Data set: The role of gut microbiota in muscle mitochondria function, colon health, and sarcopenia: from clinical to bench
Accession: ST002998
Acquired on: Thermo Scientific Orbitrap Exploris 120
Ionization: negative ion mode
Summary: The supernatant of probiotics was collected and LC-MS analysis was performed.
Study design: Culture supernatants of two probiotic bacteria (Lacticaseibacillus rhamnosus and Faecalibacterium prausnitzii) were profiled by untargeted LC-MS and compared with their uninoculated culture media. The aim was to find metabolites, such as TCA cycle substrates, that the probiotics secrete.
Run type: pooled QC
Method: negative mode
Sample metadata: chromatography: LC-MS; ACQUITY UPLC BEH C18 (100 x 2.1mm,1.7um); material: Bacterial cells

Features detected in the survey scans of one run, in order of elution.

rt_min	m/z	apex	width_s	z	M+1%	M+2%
4.07	284.1	4.2e5	3	-	-	-
4.07	643.2	4.2e5	4	-	-	-
4.07	685.3	2.9e5	4	-	-	-
4.07	444.2	2.8e5	5	-	-	-
4.07	457.2	2.8e5	5	-	-	-
4.07	470.7	2.7e5	3	-	-	-
4.07	289.1	2.4e5	5	-	-	-
4.07	565.2	2.3e5	3	-	-	-
4.07	184.1	2.1e5	4	-	-	-
4.07	449.2	1.9e5	5	-	-	-
4.07	835.4	1.8e5	3	1	46	-
4.07	941.5	1.6e5	3	1	76	-
4.07	411.2	1.5e5	5	-	-	-
4.07	469.2	1.3e5	3	-	-	-
4.07	413.1	1.3e5	6	-	-	-
4.07	165.1	1.2e5	25	-	-	-
4.07	670.8	1.1e5	8	-	-	-
4.07	781.4	1.0e5	4	-	-	-
4.07	707.8	9.5e4	8	-	-	-
4.08	223.0	2.2e6	3	-	-	-
4.08	461.2	1.5e6	3	-	-	-
4.08	246.1	1.4e6	3	-	-	-
4.08	445.2	8.8e5	6	-	-	-
4.08	294.1	8.6e5	7	-	-	-
4.08	347.1	6.9e5	3	-	-	-
4.08	379.1	5.9e5	3	-	-	-
4.08	188.0	5.7e5	4	-	-	-
4.08	698.3	5.3e5	3	1	36	-
4.08	490.2	4.5e5	3	-	-	-
4.08	502.2	4.2e5	4	-	-	-
4.08	392.1	3.9e5	3	-	-	-
4.08	711.4	2.7e5	3	1	41	-
4.08	731.4	2.5e5	3	1	34	-
4.08	414.1	2.2e5	3	-	-	-
4.08	145.1	1.9e5	3	-	-	-
4.08	320.1	1.9e5	3	-	-	-
4.08	670.3	1.9e5	7	-	-	-
4.08	144.1	1.8e5	9	-	-	-
4.08	633.3	1.6e5	4	-	-	-
4.08	481.1	1.6e5	7	-	-	-
4.08	538.2	1.4e5	5	-	-	-
4.08	538.7	1.4e5	5	-	-	-
4.08	738.3	1.2e5	11	-	-	-
4.09	630.3	1.8e6	3	-	-	-
4.09	290.1	1.4e6	5	-	-	-
4.09	439.1	1.1e6	3	-	-	-
4.09	429.2	8.7e5	4	-	-	-
4.09	651.3	7.0e5	3	1	35	-
4.09	321.0	6.7e5	3	-	-	-
4.09	332.1	6.4e5	3	-	-	-
4.09	609.3	5.3e5	3	-	-	-
4.09	421.0	4.9e5	3	-	-	-
4.09	609.8	3.2e5	3	-	-	-
4.09	676.3	3.1e5	3	-	-	-
4.09	420.7	2.9e5	3	-	-	-
4.09	313.1	2.7e5	3	-	-	-
4.09	438.1	2.6e5	5	-	-	-
4.09	632.3	1.7e5	4	-	-	-
4.09	251.1	1.2e5	4	-	-	-
4.09	526.3	1.1e5	3	-	-	-
4.10	174.9	1.1e6	3	-	-	-
4.10	573.2	9.1e5	3	-	-	-
4.10	462.2	8.2e5	3	-	-	-
4.10	314.6	8.0e5	3	-	-	-
4.10	255.2	4.5e5	9	-	-	-
4.10	256.1	3.9e5	3	-	-	-
4.10	120.0	3.1e5	6	-	-	-
4.10	357.2	2.3e5	5	-	-	-
4.10	728.3	1.8e5	11	-	-	-
4.10	494.7	1.7e5	3	-	-	-
4.10	601.8	1.5e5	3	-	-	-
4.10	376.1	1.5e5	5	-	-	-
4.10	527.2	1.4e5	4	-	-	-
4.10	671.3	1.4e5	5	-	-	-
4.10	749.3	1.3e5	7	-	-	-
4.10	337.0	1.2e5	5	-	-	-
4.10	421.2	1.1e5	5	-	-	-
4.11	239.0	2.2e6	6	1	6	9
4.11	189.1	9.9e5	3	-	-	-
4.11	371.2	9.5e5	2	1	30	-
4.11	463.2	8.5e5	3	1	22	-
4.11	216.9	7.5e5	3	-	-	-
4.11	644.3	6.2e5	3	-	-	-
4.11	324.0	6.1e5	3	-	-	-
4.11	288.0	2.9e5	5	-	-	-
4.11	800.3	1.3e5	4	-	-	-
4.11	796.3	1.3e5	3	1	49	-
4.11	771.8	1.3e5	4	-	-	-
4.11	324.5	1.2e5	6	-	-	-
4.11	425.7	1.0e5	6	-	-	-
4.11	742.3	1.0e5	3	-	-	-
4.12	307.0	2.2e6	3	-	-	-
4.12	256.1	1.1e6	3	-	-	-
4.12	215.0	9.6e5	3	-	-	-
4.12	259.0	5.1e5	3	-	-	-
4.12	499.2	4.8e5	3	-	-	-
4.12	444.2	4.8e5	5	-	-	-
4.12	556.2	4.4e5	2	-	-	-
4.12	443.1	4.2e5	2	-	-	-
4.12	469.1	3.6e5	3	-	-	-
4.12	358.2	3.1e5	3	-	-	-
4.12	587.2	2.5e5	3	-	-	-
4.12	717.3	2.2e5	3	-	-	-
4.12	370.0	2.1e5	3	-	-	-
4.12	598.3	2.0e5	3	-	-	-
4.12	722.4	2.0e5	3	-	-	-
4.12	569.2	1.6e5	4	-	-	-
4.12	137.0	1.2e5	3	-	-	-
4.12	722.9	9.8e4	3	-	-	-
4.14	566.3	1.5e6	3	1	19	-
4.14	384.2	1.1e6	3	1	18	-
4.14	566.8	7.1e5	3	-	-	-
4.14	347.1	6.1e5	3	1	20	-
4.14	269.0	6.0e5	3	-	-	-
4.14	379.1	5.4e5	4	-	-	-
4.14	433.1	4.4e5	3	-	-	-
4.14	592.2	4.0e5	3	1	34	-
4.14	489.2	4.0e5	3	-	-	-
4.14	762.4	3.8e5	5	1	47	-
4.14	694.3	3.4e5	4	1	35	-
4.14	718.3	2.4e5	3	-	-	-
4.14	623.8	1.9e5	6	1	37	-
4.14	718.8	1.6e5	3	-	-	-
4.14	207.0	1.5e5	4	-	-	-
4.14	433.7	1.3e5	5	-	-	-
4.14	772.3	1.2e5	5	-	-	-
4.14	212.1	1.0e5	5	-	-	-
4.14	507.2	1.0e5	9	-	-	-
4.15	475.2	2.5e6	3	-	-	-
4.15	558.2	2.3e6	3	-	-	-
4.15	360.1	1.5e6	4	-	-	-
4.15	502.2	1.1e6	3	1	23	-
4.15	404.1	9.2e5	4	1	24	-
4.15	334.1	6.5e5	3	-	-	-
4.15	458.1	4.3e5	4	-	-	-
4.15	426.6	3.9e5	3	-	-	-
4.15	365.1	3.7e5	2	-	-	-
4.15	247.1	2.6e5	5	-	-	-
4.15	441.2	2.6e5	3	-	-	-
4.15	381.1	2.5e5	5	-	-	-
4.15	576.3	2.1e5	3	-	-	-
4.15	314.1	1.8e5	3	-	-	-
4.15	516.2	1.6e5	4	-	-	-
4.15	458.6	1.6e5	4	-	-	-
4.15	546.2	1.5e5	6	-	-	-
4.15	765.3	1.5e5	3	-	-	-
4.15	624.3	1.4e5	7	-	-	-
4.15	758.3	1.3e5	3	-	-	-
4.15	267.1	1.1e5	5	-	-	-
4.15	424.7	1.1e5	5	-	-	-
4.16	343.0	1.6e6	3	1	34	-
4.16	277.0	1.5e6	3	1	10	-
4.16	409.1	5.4e5	3	1	23	-
4.16	179.1	5.3e5	17	-	-	-
4.16	79.0	4.5e5	4	-	-	-
4.16	647.2	4.2e5	3	-	-	-
4.16	418.1	4.1e5	4	-	-	-
4.16	415.1	3.8e5	3	-	-	-
4.16	352.1	3.7e5	3	-	-	-
4.16	377.1	3.7e5	9	-	-	-
4.16	388.1	3.0e5	3	-	-	-
4.16	655.8	2.9e5	4	-	-	-
4.16	541.2	2.2e5	3	-	-	-
4.16	513.1	2.0e5	3	-	-	-
4.16	436.2	1.9e5	5	-	-	-
4.16	216.0	1.7e5	7	-	-	-
4.16	338.0	1.5e5	3	-	-	-
4.16	472.2	1.4e5	4	-	-	-
4.16	697.3	1.3e5	4	-	-	-
4.16	628.3	1.3e5	3	-	-	-
4.16	710.8	1.1e5	3	-	-	-
4.16	473.7	1.1e5	3	-	-	-
4.16	759.3	1.1e5	3	-	-	-
4.16	438.1	9.1e4	5	-	-	-
4.17	461.2	1.8e6	3	-	-	-
4.17	345.1	9.8e5	4	-	-	-
4.17	353.1	8.4e5	3	-	-	-
4.17	306.1	6.7e5	5	-	-	-
4.17	460.2	6.5e5	3	-	-	-
4.17	642.3	6.4e5	3	-	-	-
4.17	419.1	4.6e5	4	1	15	-
4.17	856.4	3.7e5	3	1	36	-
4.17	233.0	3.6e5	3	-	-	-
4.17	432.1	2.7e5	5	-	-	-
4.17	349.1	2.5e5	3	-	-	-
4.17	663.3	1.9e5	3	-	-	-
4.17	413.2	1.8e5	3	-	-	-
4.17	398.2	1.8e5	4	-	-	-
4.17	399.1	1.6e5	5	-	-	-
4.17	799.4	1.4e5	5	-	-	-
4.17	494.1	1.4e5	3	-	-	-
4.17	370.2	1.3e5	3	-	-	-
4.18	374.1	9.3e5	5	-	-	-
4.18	532.2	7.9e5	3	1	46	-
4.18	262.1	4.5e5	3	-	-	-
4.18	359.1	3.9e5	4	-	-	-
4.18	182.0	2.2e5	2	-	-	-
4.18	363.7	2.1e5	3	-	-	-
4.18	713.3	1.8e5	3	1	50	-
4.18	394.6	1.3e5	3	-	-	-
